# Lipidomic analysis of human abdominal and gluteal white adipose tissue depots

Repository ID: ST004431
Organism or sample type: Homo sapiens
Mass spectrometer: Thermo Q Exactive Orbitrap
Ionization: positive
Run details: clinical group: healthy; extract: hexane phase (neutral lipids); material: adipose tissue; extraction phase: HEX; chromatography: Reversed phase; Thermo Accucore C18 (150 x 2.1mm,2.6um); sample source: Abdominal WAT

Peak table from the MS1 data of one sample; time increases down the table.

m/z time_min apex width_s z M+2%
253.217 23.40 2.9e5 573 - -
396.368 23.40 2.8e5 576 - -
856.747 23.40 2.6e5 42 - -
818.725 23.40 2.5e5 192 - -
566.890 23.40 2.4e5 32 - -
888.801 23.40 2.0e5 24 - -
488.360 23.40 1.8e5 24 - -
940.870 23.44 1.6e6 18 1 -
640.464 23.44 4.8e5 173 - -
659.599 23.44 4.2e5 21 1 -
862.788 23.44 3.7e5 277 - -
829.726 23.44 3.2e5 29 - -
681.486 23.44 2.0e5 48 - -
301.142 23.44 2.0e5 26 - -
553.414 23.44 1.7e5 13 - -
335.126 23.44 1.6e5 13 - -
846.757 23.49 9.8e5 360 - -
488.396 23.49 7.0e5 576 1 -
565.555 23.49 6.9e5 24 - -
413.267 23.49 5.0e5 39 - -
263.238 23.49 2.1e5 581 - -
488.873 23.49 2.0e5 24 - -
342.374 23.49 1.5e5 18 - -
538.529 23.53 1.0e6 16 1 -
793.764 23.53 8.5e5 16 1 -
933.185 23.53 2.1e5 13 - -
624.849 23.53 2.0e5 24 - -
1107.951 23.53 1.7e5 18 - -
377.327 23.53 1.4e5 37 - -
932.741 23.58 1.5e6 18 - -
876.840 23.58 1.2e6 21 1 -
631.567 23.58 8.1e5 18 1 -
1073.792 23.58 8.0e5 18 1 -
932.713 23.58 7.6e5 16 - -
1141.790 23.58 6.6e5 18 1 -
797.744 23.58 5.9e5 47 - -
1102.998 23.58 5.6e5 40 - -
836.772 23.58 4.5e5 21 - -
639.577 23.58 3.2e5 45 - -
768.709 23.58 3.1e5 298 - -
